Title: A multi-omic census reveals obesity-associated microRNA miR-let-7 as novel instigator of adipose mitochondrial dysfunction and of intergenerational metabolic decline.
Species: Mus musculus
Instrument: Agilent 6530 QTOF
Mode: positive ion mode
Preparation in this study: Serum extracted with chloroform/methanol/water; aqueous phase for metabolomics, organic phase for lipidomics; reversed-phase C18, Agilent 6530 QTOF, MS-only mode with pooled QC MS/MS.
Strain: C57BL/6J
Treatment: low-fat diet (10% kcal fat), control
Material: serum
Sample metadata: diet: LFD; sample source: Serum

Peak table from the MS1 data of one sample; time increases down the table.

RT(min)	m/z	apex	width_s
4.74	232.984	9.9e2	3
4.74	371.134	2.8e3	3
4.74	274.180	2.5e3	2
4.75	157.087	2.2e3	2
4.75	270.045	1.2e3	3
4.75	90.008	7.8e2	3
4.75	270.043	1.8e3	2
4.75	204.123	1.1e3	3
4.76	341.127	9.6e2	4
4.76	373.105	2.9e3	2
4.76	351.121	2.1e3	1
4.76	182.190	2.0e3	3
4.76	401.259	1.6e3	2
4.76	460.174	1.5e3	2
4.76	310.160	1.1e3	3
4.76	461.159	1.1e3	3
4.76	297.156	1.0e3	2
4.76	136.053	8.8e2	3
4.77	144.982	2.3e3	26
4.77	395.089	1.4e3	1
4.77	439.177	7.3e2	3
4.78	195.116	7.7e2	3
4.79	358.267	1.0e3	2
4.79	801.436	8.4e2	2
4.79	666.100	1.0e3	2
4.79	423.276	7.7e2	2
4.80	349.062	3.2e3	3
4.80	689.083	2.2e3	3
4.80	209.118	2.1e3	3
4.80	979.198	1.8e3	2
4.80	1017.151	1.7e3	2
4.80	125.000	1.7e3	2
4.80	420.152	1.2e3	2
4.80	1011.137	1.2e3	2
4.80	972.190	9.0e2	2
4.80	360.019	7.2e2	2
4.80	103.052	7.2e2	2
4.80	77.039	3.7e3	3
4.80	173.025	3.2e3	3
4.80	165.090	3.1e3	2
4.80	308.233	2.7e3	3
4.80	957.214	2.0e3	2
4.80	996.168	1.7e3	2
4.80	1014.990	1.7e3	2
4.80	614.449	1.4e3	2
4.80	941.236	1.3e3	2
4.80	602.258	9.4e2	2
4.80	624.217	9.2e2	2
4.80	165.043	9.0e2	2
4.80	98.984	8.4e2	7
4.80	708.102	7.9e2	1
4.81	417.130	3.9e3	2
4.81	147.079	1.9e3	3
4.81	377.059	1.6e3	3
4.81	694.149	8.9e2	3
4.81	1013.277	6.8e2	2
4.81	395.150	2.1e3	2
4.81	427.140	1.7e3	2
4.81	601.263	1.4e3	4
4.81	690.084	7.2e2	2
4.82	172.096	1.6e3	3
4.82	172.131	1.3e3	2
4.82	924.023	1.0e3	3
4.82	701.708	7.6e2	2
4.82	833.382	2.9e3	2
4.82	635.625	2.3e3	2
4.82	679.127	1.3e3	4
4.82	1013.805	8.9e2	3
4.83	220.136	3.3e3	2
4.83	281.175	2.9e3	2
4.83	640.617	2.3e3	2
4.83	406.205	1.6e3	2
4.83	931.592	9.2e2	3
4.83	963.425	9.2e2	2
4.83	675.870	8.6e2	4
4.83	480.716	8.5e2	2
4.84	952.434	3.6e3	2
4.84	629.972	2.7e3	2
4.84	960.423	2.1e3	2
4.84	480.964	1.8e3	1
4.84	226.142	1.0e3	2
4.84	842.252	8.7e2	4
4.84	476.969	8.3e2	1
4.84	957.440	8.0e2	2
4.84	897.941	2.8e3	2
4.84	956.941	1.4e3	3
4.84	909.433	1.2e3	2
4.84	899.446	8.9e2	2
4.84	140.069	7.3e2	4
4.84	598.966	7.2e2	2
4.85	76.040	2.3e3	2
4.85	137.133	2.2e3	2
4.85	337.128	1.8e3	2
4.85	676.362	7.1e2	3
4.85	439.172	1.1e3	2
4.85	702.214	7.3e2	4
4.86	982.697	7.4e2	3
4.86	983.001	3.1e3	2
4.86	702.045	1.0e3	4
4.87	208.097	3.4e3	2
4.87	245.140	2.9e3	2
4.87	994.483	1.9e3	2
4.87	655.666	1.4e3	2
4.87	253.121	9.7e2	2
4.88	924.016	1.0e3	2
4.89	354.156	3.5e3	2
4.89	116.071	2.8e3	2
4.89	983.775	2.1e3	4
4.89	944.006	8.9e2	3
4.89	273.168	7.1e2	3
4.89	1041.335	7.1e2	3
4.89	605.362	1.1e3	1
4.90	304.192	2.3e3	2
4.90	981.195	2.2e3	2
4.90	206.085	8.0e2	2
4.90	76.040	3.6e3	2
4.90	981.048	3.0e3	2
4.90	1036.796	1.2e3	1
4.91	980.901	2.9e3	2
4.92	124.999	7.6e2	3
4.92	375.110	7.9e2	6
4.93	247.108	1.8e3	2
4.94	137.131	8.8e2	3
4.95	389.075	1.9e3	6
4.98	206.081	2.1e3	1
4.98	1021.666	7.4e2	2
4.98	461.155	1.2e3	2
4.99	304.177	2.0e3	2
4.99	122.054	1.4e3	4
4.99	127.112	1.2e3	2
5.00	218.138	1.3e3	2
5.00	505.181	1.4e3	2
5.00	354.153	7.9e2	3
5.01	143.032	1.1e3	5
5.01	217.053	9.0e2	3
5.02	811.268	4.0e3	2
5.02	849.225	3.9e3	2
5.02	827.237	2.4e3	2
5.02	77.039	1.5e3	2
5.02	165.091	1.4e3	2
5.02	225.038	7.1e2	3
5.02	843.205	3.1e3	2
5.02	449.068	2.4e3	4
5.02	125.000	2.4e3	2
5.02	337.162	1.3e3	2
5.02	455.084	9.3e2	4
5.03	845.386	4.2e3	2
5.04	867.375	8.5e2	1
5.05	143.034	1.3e3	2
5.05	673.233	9.4e2	3
5.06	505.177	1.7e3	3
5.06	549.209	9.4e2	5
5.07	260.165	1.0e3	4
5.08	260.162	1.6e3	2
5.08	171.101	1.3e3	2
5.08	1033.745	8.0e2	3
5.08	499.110	1.4e3	3
5.08	169.026	1.2e3	3
5.09	124.999	2.7e3	3
5.09	381.185	1.0e3	3
5.09	931.257	2.3e3	2
5.09	915.284	1.6e3	2
5.09	77.039	1.3e3	3
5.09	165.092	1.3e3	2
5.09	878.316	7.1e2	2
5.10	493.093	2.6e3	3
5.10	121.141	9.1e2	6
5.11	943.281	1.0e3	3
5.15	965.335	1.3e3	3
5.15	1019.308	1.3e3	2
5.16	1025.328	2.5e3	2
5.16	124.999	2.2e3	2
5.16	1003.341	9.2e2	2
5.16	524.153	8.2e2	2
5.16	500.224	2.8e3	3
5.16	537.118	2.7e3	3
5.16	269.063	1.4e3	3
5.16	348.214	7.3e2	6
5.17	1010.351	3.7e3	3
5.17	1031.335	1.5e3	2
5.17	543.136	2.2e3	3
5.17	396.152	6.9e2	3
5.18	310.200	7.2e2	1
5.19	185.114	2.0e3	3
5.19	114.066	9.9e2	11
5.19	288.217	1.8e3	2
5.19	107.069	1.6e3	2
5.20	581.145	3.5e3	2
5.20	536.763	1.7e3	2
5.20	107.072	7.2e2	3
5.21	568.185	8.2e2	3
5.21	573.198	1.2e3	2
5.21	291.076	1.2e3	3
5.22	587.162	3.9e3	3
5.22	137.131	7.0e2	6
5.23	143.033	1.5e3	10
5.24	625.170	2.3e3	2
5.24	617.224	2.1e3	2
5.24	188.129	1.5e3	2
5.24	305.106	1.0e3	2
